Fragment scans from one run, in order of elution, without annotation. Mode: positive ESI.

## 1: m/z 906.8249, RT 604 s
135.001 29
174.953 23
176.978 20
200.951 35
226.953 68
227.958 24
228.906 22
242.920 27
265.964 22
294.943 30
362.928 63
380.967 24
430.912 100
431.923 41
433.858 21
447.889 23
467.899 21
486.330 27
497.816 21
498.911 24
499.919 33
566.884 26
634.867 25
637.819 24
638.855 20
676.858 24
803.870 24
891.674 22

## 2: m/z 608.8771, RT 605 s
129.986 10
133.983 12
135.003 11
150.127 11
158.963 22
160.969 13
177.089 11
184.891 10
192.943 13
200.950 100
201.955 12
226.955 13
234.995 14
268.931 12
282.887 11
283.128 16
294.936 11
301.206 12
325.912 11
335.156 14
336.930 23
337.934 12
381.121 14
394.311 11
447.905 10
451.869 14
606.223 13
606.365 11

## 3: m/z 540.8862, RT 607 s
134.998 11
150.146 7
184.890 9
185.890 5
200.952 100
201.158 5
202.954 10
226.952 11
239.094 11
252.873 7
265.957 10
268.925 9
275.855 8
286.908 5
294.942 8
331.200 9
337.064 13
365.293 7
385.176 8
448.006 7
470.329 5
471.374 12
483.366 8
518.123 5
538.604 9
538.875 9
539.342 6
539.374 7

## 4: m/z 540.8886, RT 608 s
90.975 14
123.041 15
129.992 18
135.000 25
145.996 16
150.127 11
158.962 11
200.952 100
202.952 10
243.218 16
252.880 13
255.050 13
259.124 20
265.951 9
270.982 12
336.927 19
336.958 12
360.914 13
368.909 15
383.199 16
388.268 13
403.353 11
406.998 12
437.292 13
457.684 11
471.335 10
472.347 13
539.347 20

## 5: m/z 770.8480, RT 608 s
158.966 22
184.077 19
200.954 12
226.952 100
238.987 16
239.960 12
294.941 18
324.211 12
325.126 12
326.117 15
362.837 14
362.919 33
363.922 24
404.897 19
409.101 13
430.886 14
431.833 11
445.773 14
466.221 13
498.906 15
509.068 19
523.229 15
540.911 14
546.130 15
633.899 13
638.839 12
712.534 13
751.410 13

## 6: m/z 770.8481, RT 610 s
158.967 23
184.076 16
184.896 19
200.954 11
208.898 15
216.924 31
216.951 14
226.952 100
241.041 13
245.105 13
290.194 15
294.937 21
297.097 10
359.891 16
360.858 16
362.927 27
363.930 15
400.214 12
421.916 11
430.926 15
470.360 14
511.244 11
543.381 11
607.479 11
701.343 13
702.835 10
752.333 11
763.531 10

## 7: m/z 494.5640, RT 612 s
107.968 6
132.989 7
193.123 5
218.922 5
226.947 8
240.272 5
246.041 5
249.109 6
252.877 5
263.157 7
268.159 6
271.310 5
289.070 6
295.148 5
309.903 5
315.064 5
323.280 9
331.160 5
357.147 5
384.212 6
385.360 5
390.298 5
426.810 5
429.338 9
459.341 6
488.873 7
492.561 8
494.564 100

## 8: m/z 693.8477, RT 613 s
158.964 50
200.952 100
216.919 18
218.080 17
226.949 33
243.944 15
252.880 15
255.059 21
270.979 21
284.919 20
286.911 37
294.942 45
318.983 16
321.201 17
338.992 22
345.243 15
352.911 19
353.830 27
354.921 15
362.917 20
379.922 18
422.799 15
422.852 25
456.828 17
549.918 15
572.847 18
609.870 18
682.830 18

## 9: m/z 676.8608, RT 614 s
134.999 13
200.953 100
201.961 21
218.919 40
226.884 17
226.948 21
240.905 13
243.942 13
266.106 15
268.942 15
303.105 19
313.173 15
336.923 23
336.952 19
341.022 13
364.925 15
385.278 14
397.189 13
447.375 14
470.083 17
524.832 13
537.458 13
561.425 17
571.504 13
572.523 13
600.387 14
607.488 14
674.436 16

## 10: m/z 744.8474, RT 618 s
132.964 11
158.963 14
184.066 13
193.079 11
200.952 100
217.925 11
226.947 28
227.962 11
263.128 12
264.929 12
265.879 11
268.938 12
307.120 14
332.919 10
336.929 47
341.150 11
361.269 11
363.922 11
374.110 13
385.306 16
404.921 21
406.954 11
420.886 12
472.903 25
474.902 11
495.562 11
566.870 15
707.861 12

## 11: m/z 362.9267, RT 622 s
90.976 52
104.970 29
109.060 31
121.101 32
122.981 26
123.080 31
148.112 30
149.019 25
149.121 34
150.126 29
158.963 100
159.966 26
161.020 27
179.145 34
180.145 33
205.124 29
224.889 29
226.947 39
230.056 25
240.062 28
290.136 18
291.113 22
347.301 32

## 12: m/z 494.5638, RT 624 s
158.019 1
158.961 1
206.014 1
232.986 1
242.284 1
243.292 1
255.145 1
270.324 1
271.310 1
303.875 1
306.991 1
349.174 1
354.819 1
357.151 1
361.796 1
381.289 1
393.225 1
394.118 1
401.177 1
403.181 1
429.145 1
431.386 1
490.735 1
491.870 1
492.219 1
492.532 1
492.961 1
494.565 100

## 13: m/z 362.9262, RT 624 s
90.976 27
140.105 23
148.112 18
150.129 26
158.964 100
176.973 19
177.171 17
179.147 17
226.950 25
230.057 36
231.061 15
232.057 20
232.094 11
240.047 12
249.162 23
250.166 19
252.162 21
271.087 16
284.278 15
289.202 14
304.149 16
306.155 15
307.222 21
317.173 14
330.125 16
335.163 19
344.300 20
361.243 11

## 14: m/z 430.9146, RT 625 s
90.978 12
137.055 9
150.124 8
151.118 9
158.963 100
159.966 8
160.205 5
161.015 8
161.830 4
165.208 8
176.978 24
180.140 11
226.951 21
227.947 5
269.062 10
293.161 6
294.936 9
311.285 5
331.215 9
334.169 8
340.353 14
374.765 6
375.316 8
387.163 6
413.374 6
429.276 8
429.316 22

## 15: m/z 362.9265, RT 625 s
90.975 37
104.968 36
123.043 30
123.078 34
124.860 17
151.104 36
158.963 100
159.968 46
161.088 23
179.148 48
182.894 24
193.156 26
212.059 26
226.947 27
230.062 36
232.054 26
240.054 57
249.116 36
278.177 36
308.126 33
321.197 31
344.223 15
347.220 26
361.167 33
361.247 26
361.273 25

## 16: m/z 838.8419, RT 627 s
109.968 12
133.980 17
158.966 13
216.918 12
226.949 100
227.973 12
228.951 18
233.065 18
265.954 13
266.987 13
268.967 13
294.935 27
336.929 12
362.934 63
393.292 15
404.941 19
429.301 12
430.844 14
430.915 41
464.898 12
481.893 12
498.850 13
498.893 28
573.847 12
619.540 12
639.386 14
719.856 14
836.605 14

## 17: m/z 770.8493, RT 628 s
151.123 10
158.965 32
179.100 10
184.072 11
218.925 14
226.952 100
243.944 9
276.937 10
294.932 19
303.001 11
362.928 38
378.910 9
411.871 10
412.865 12
413.261 13
430.919 29
431.924 9
441.112 11
463.891 10
471.919 9
472.897 9
488.900 10
498.896 10
507.341 11
524.841 12
632.812 10
641.759 10
682.757 11

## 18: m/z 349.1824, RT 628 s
107.970 15
151.131 10
293.137 15
325.125 11
334.151 7
347.202 11
349.181 100

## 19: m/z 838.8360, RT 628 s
158.964 22
173.076 17
200.958 17
226.951 100
227.956 25
304.965 18
326.904 15
333.166 17
345.716 15
359.162 18
362.926 47
363.930 15
367.168 16
385.223 16
391.054 17
393.055 17
398.015 14
430.913 38
453.156 18
465.220 13
498.903 25
498.984 12
506.946 14
566.891 13
634.836 12
778.800 13
787.594 13
793.767 14

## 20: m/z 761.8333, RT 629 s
158.961 38
184.074 19
200.952 48
216.925 29
226.952 100
228.954 15
243.938 15
268.938 18
285.927 18
287.947 15
294.938 20
336.914 19
337.934 18
345.269 16
352.898 82
354.889 20
363.926 21
394.268 19
420.869 19
421.899 15
430.919 15
488.891 21
488.966 15
494.555 16
519.879 15
579.516 17
630.811 20
676.557 17

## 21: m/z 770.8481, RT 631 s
90.981 14
158.962 17
226.951 100
228.961 15
241.263 18
265.961 14
294.937 46
324.940 20
326.901 13
344.892 15
346.206 14
348.866 13
362.926 33
366.898 17
377.297 16
399.168 18
428.886 17
430.826 19
430.854 15
430.919 56
464.895 20
489.900 12
494.563 14
496.964 13
498.906 14
563.267 15
589.853 16
705.868 14

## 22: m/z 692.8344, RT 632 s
107.966 14
134.998 15
200.956 68
201.959 15
216.925 23
217.926 35
226.952 100
227.950 17
279.151 22
282.894 14
285.932 19
286.899 16
309.133 20
336.925 31
352.895 15
353.920 17
373.245 18
378.919 17
404.922 15
420.899 16
421.912 16
468.907 18
582.880 15
618.571 15
626.940 15
627.623 15
649.919 14
691.114 18

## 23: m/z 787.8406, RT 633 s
97.100 20
107.968 15
129.984 17
158.965 41
200.950 14
226.952 100
242.938 14
243.945 15
294.942 16
311.928 14
339.169 16
362.922 17
365.036 18
378.036 19
378.918 25
379.928 25
381.052 15
394.893 17
404.916 15
424.290 14
445.950 14
446.905 18
447.839 16
471.164 15
575.361 19
721.493 20
725.813 15
744.911 16

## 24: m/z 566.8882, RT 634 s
123.041 13
135.167 7
136.050 11
158.964 61
159.999 10
166.087 7
200.964 15
216.938 13
218.928 5
226.951 100
226.992 7
228.952 10
264.269 14
265.105 6
268.260 6
294.932 15
337.200 10
392.299 8
434.895 10
445.278 8
462.337 9
501.428 8
528.432 11
564.600 6

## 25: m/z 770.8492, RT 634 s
150.137 13
158.966 33
164.121 20
184.069 14
200.950 31
226.952 100
228.952 17
237.105 14
260.919 16
294.942 64
307.938 15
349.200 15
353.176 18
362.926 51
363.918 18
363.944 24
374.453 19
405.286 17
430.911 54
432.843 16
433.145 16
442.326 16
498.905 26
625.873 18
703.464 18
704.446 15
748.375 15
767.728 14

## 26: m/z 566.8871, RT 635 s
90.976 6
113.933 8
121.099 8
133.093 6
156.992 7
158.964 52
158.986 5
182.041 8
184.888 5
200.947 5
206.120 7
219.137 6
226.951 100
227.956 9
229.039 6
251.133 8
271.067 6
294.941 24
296.902 5
298.023 5
313.113 5
321.247 7
362.860 5
367.225 6
499.357 6
531.266 6
564.348 7
565.376 5

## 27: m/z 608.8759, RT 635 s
129.982 9
132.987 7
134.998 11
135.104 6
200.952 100
201.958 10
206.895 8
216.921 9
226.949 25
239.049 10
252.877 8
253.875 7
265.975 11
266.974 7
270.990 10
283.268 11
336.929 8
337.843 7
338.022 8
355.145 6
359.856 7
362.868 9
378.902 7
387.183 9
402.945 7
437.829 7
541.874 7
606.407 11

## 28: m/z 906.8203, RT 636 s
90.979 19
135.005 18
158.962 32
207.950 16
226.948 100
294.936 51
311.141 13
362.923 41
363.918 12
413.043 16
430.908 47
431.924 22
432.933 14
463.904 13
481.932 14
490.860 12
491.318 14
498.905 55
530.436 14
566.884 16
614.158 16
634.868 24
644.101 12
672.402 13
743.764 13
761.547 14
769.796 15
903.538 12

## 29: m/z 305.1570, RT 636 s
187.002 13
212.235 13
246.115 14
289.262 14
290.143 13
302.174 7
305.155 100

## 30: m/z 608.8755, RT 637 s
132.985 8
134.019 7
158.961 11
175.952 10
195.100 9
200.952 100
201.954 7
226.952 13
227.955 9
237.181 8
249.156 7
261.130 7
265.964 11
268.943 12
270.976 8
310.943 7
336.927 8
342.898 7
383.093 7
405.842 9
405.926 15
407.074 7
410.857 8
502.484 7
525.210 8
574.472 8
606.345 9
606.497 7

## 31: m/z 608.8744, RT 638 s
135.005 17
182.071 7
195.100 13
200.767 13
200.954 100
201.862 11
202.952 8
215.087 10
216.919 9
226.952 13
265.960 7
268.935 13
270.976 12
271.990 8
286.956 10
293.134 7
336.926 11
336.975 13
337.942 8
362.929 8
425.258 8
447.902 9
461.357 11
467.550 11
567.194 8
581.271 8
606.327 9
606.426 9

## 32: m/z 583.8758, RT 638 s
107.968 12
117.088 14
158.965 35
174.935 14
175.952 18
200.959 12
226.949 100
227.031 17
242.960 12
243.951 15
252.871 12
256.027 13
264.923 17
267.056 20
283.112 20
298.305 18
309.921 13
310.829 12
311.939 12
315.195 17
321.251 15
324.993 19
336.922 21
346.250 20
368.004 21
430.928 12
475.732 22
485.400 21

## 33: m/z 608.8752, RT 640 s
129.986 8
135.000 10
158.963 7
174.951 8
197.985 18
200.953 100
201.952 7
210.100 8
226.953 15
243.942 6
256.980 10
265.961 7
268.936 14
270.974 12
283.270 7
284.275 6
309.000 7
325.029 7
333.963 9
336.929 35
337.149 7
341.148 9
355.210 9
402.978 7
404.912 7
514.174 7
531.470 10
605.529 8

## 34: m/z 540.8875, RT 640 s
107.968 10
125.100 14
129.984 37
134.987 14
135.006 14
151.065 13
158.966 8
172.094 10
195.067 15
197.974 12
200.953 100
200.984 15
209.083 9
216.919 10
226.958 10
243.948 11
268.939 15
270.983 8
271.173 12
312.843 4
336.926 8
400.712 4
439.222 10
474.284 9
494.244 8
498.252 8
502.494 6
533.853 7

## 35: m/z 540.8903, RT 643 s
107.968 9
123.074 8
132.980 9
134.998 10
158.966 26
164.100 7
198.954 12
200.952 100
201.046 8
201.952 8
209.039 5
226.905 7
226.949 14
229.071 4
235.126 11
265.957 10
270.117 5
301.175 6
333.278 10
388.845 7
483.362 8
494.406 5
504.346 11
521.263 9
537.693 5
538.302 7
538.594 8
539.282 7

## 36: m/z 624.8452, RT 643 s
129.988 27
133.081 18
148.934 20
158.960 33
200.953 100
216.921 15
218.920 17
221.977 19
226.952 45
227.127 20
227.952 14
228.948 17
271.129 13
285.924 16
294.949 16
307.870 15
339.905 14
340.363 15
351.177 14
393.268 18
418.903 13
474.260 14
481.862 16
492.302 15
495.828 17
615.850 15
621.359 15
621.409 14

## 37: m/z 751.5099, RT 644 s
164.082 16
175.960 18
200.951 20
219.094 17
221.112 38
222.121 24
226.947 16
239.135 14
245.115 100
246.126 28
247.133 25
284.919 17
340.203 15
349.200 81
350.202 33
352.893 25
357.136 14
397.951 15
403.280 79
404.283 23
410.865 17
418.358 14
431.915 16
472.914 17
507.358 16
554.407 20
709.388 32
710.381 18

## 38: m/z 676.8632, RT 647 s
132.989 8
135.019 9
158.963 12
200.899 10
200.953 100
226.954 10
228.954 7
242.932 9
252.131 9
265.276 6
265.968 11
268.942 9
270.983 15
280.903 6
336.929 14
337.869 8
362.917 10
371.164 11
374.303 7
378.910 11
387.164 6
393.304 6
453.868 10
472.888 7
493.239 6
606.797 10
673.545 6
674.576 11

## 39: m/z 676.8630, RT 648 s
132.987 9
158.964 24
163.042 10
200.952 100
226.956 19
227.959 9
265.966 8
268.945 11
270.984 14
273.139 12
285.949 11
294.936 9
310.931 11
336.927 56
352.914 9
378.938 14
379.906 10
391.334 9
404.914 20
405.848 12
466.544 10
476.883 9
535.860 8
572.848 8
577.511 8
612.843 9
614.850 11
674.572 11

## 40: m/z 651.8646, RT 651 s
122.032 16
158.959 45
175.955 36
178.113 20
216.927 16
226.950 100
235.083 16
242.923 15
242.954 22
243.944 76
244.978 15
252.871 21
264.133 16
265.964 17
294.942 21
310.846 15
311.151 16
312.965 20
343.134 16
373.237 16
378.832 14
378.902 15
379.926 16
390.794 16
469.290 16
557.297 16
576.917 16
584.427 15

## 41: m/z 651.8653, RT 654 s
107.964 10
158.965 23
174.954 10
177.140 9
226.952 100
228.948 9
239.079 10
243.941 37
244.979 8
252.883 11
294.938 12
296.963 12
299.079 13
314.104 12
329.233 11
348.152 9
367.126 8
371.156 10
377.973 11
378.821 8
378.848 12
394.888 11
399.211 9
447.918 10
483.367 9
488.829 9
589.398 9
649.443 11

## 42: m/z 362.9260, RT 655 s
91.980 13
97.082 17
107.962 14
122.981 17
147.077 17
149.121 16
158.964 100
159.968 17
179.142 13
181.081 11
207.101 13
211.779 11
213.101 17
226.956 12
230.055 27
232.058 24
240.048 25
242.056 20
243.051 14
254.253 18
282.168 17
288.194 12
303.139 16
324.315 16
344.120 13
358.156 15
361.209 12
361.251 15

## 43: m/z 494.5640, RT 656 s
109.100 9
135.000 17
150.134 7
158.965 10
181.953 7
195.100 7
200.958 8
226.955 7
238.115 7
243.289 8
249.097 7
270.321 11
273.800 11
281.136 8
291.916 11
294.933 6
295.151 9
309.171 7
325.804 6
349.241 9
350.965 7
358.141 8
362.250 6
387.175 13
437.284 7
490.380 6
492.555 7
494.565 100

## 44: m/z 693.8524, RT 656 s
132.996 21
158.967 42
175.040 15
200.953 51
216.921 23
216.947 18
218.922 15
226.949 100
287.087 17
294.941 15
311.295 20
311.921 14
336.928 21
337.927 20
352.902 20
353.914 31
354.883 15
362.921 18
365.184 17
378.992 16
405.915 14
421.899 17
476.439 16
496.285 16
498.891 14
548.822 16
637.773 15
655.556 16

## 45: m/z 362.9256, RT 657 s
90.977 17
90.992 13
109.067 25
125.025 15
149.136 20
150.128 21
158.963 100
179.103 21
179.144 21
207.064 22
211.032 20
226.951 19
227.028 22
230.063 41
231.063 15
232.057 31
242.068 16
248.234 22
249.138 15
320.136 24
331.273 13
344.238 13
361.236 18
361.262 30

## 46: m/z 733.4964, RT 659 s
135.001 21
150.127 16
200.952 15
217.120 13
226.952 59
227.962 15
230.934 13
243.954 14
245.115 75
246.117 25
324.879 15
328.894 17
336.925 24
345.203 100
346.202 32
355.224 28
356.225 27
371.222 39
385.273 17
389.254 14
396.980 15
401.269 57
404.302 21
420.879 14
539.372 38
544.379 20
546.038 14
733.487 21

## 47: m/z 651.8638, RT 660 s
107.968 17
135.000 13
158.966 66
200.953 14
226.950 100
238.987 11
242.929 21
242.965 16
243.940 22
294.936 14
310.928 11
311.924 17
312.821 13
323.123 13
334.967 13
336.929 10
365.230 12
374.911 17
375.251 11
376.957 11
379.907 10
380.947 14
398.237 16
420.886 16
559.852 14
609.481 16
649.456 11
649.563 14

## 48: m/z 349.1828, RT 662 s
218.039 11
276.176 9
291.114 15
293.144 16
349.184 100

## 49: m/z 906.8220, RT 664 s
140.973 10
226.951 100
239.957 13
270.982 14
294.944 27
315.123 11
315.155 13
334.912 10
336.936 11
362.929 63
362.996 14
363.923 20
393.284 14
403.292 16
404.893 14
430.911 48
431.914 17
440.912 10
498.792 14
498.901 29
499.898 14
559.874 10
566.899 12
567.882 14
634.869 20
634.934 10
692.819 11
903.682 10

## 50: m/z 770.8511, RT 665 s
158.965 16
200.948 8
203.032 8
226.950 100
233.117 8
243.940 7
268.942 9
280.892 8
282.121 9
294.939 29
295.935 9
360.853 8
362.925 21
363.920 11
422.901 9
423.175 10
426.836 9
429.132 8
430.906 30
431.918 8
435.924 10
454.190 8
498.900 29
502.966 9
575.178 8
598.852 9
609.521 8
630.831 7

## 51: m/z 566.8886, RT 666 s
90.977 8
129.986 8
158.964 97
169.050 6
190.922 5
197.073 7
200.952 6
213.110 7
216.924 7
218.922 5
226.952 100
227.948 9
228.948 12
237.071 6
253.143 8
265.967 8
298.910 7
319.207 6
320.869 7
362.932 7
477.273 7
506.270 6
507.269 6
520.573 6
521.305 8
532.345 7
533.342 10
565.379 6

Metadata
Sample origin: Acropora yongei
Acquired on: maXis
Material: coral tissue extract
Extract: 70% methanol
Method: C18 UPLC, positive ESI, maXis Q-TOF
Title: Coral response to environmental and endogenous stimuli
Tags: coral, bleaching, growth, ontogeny
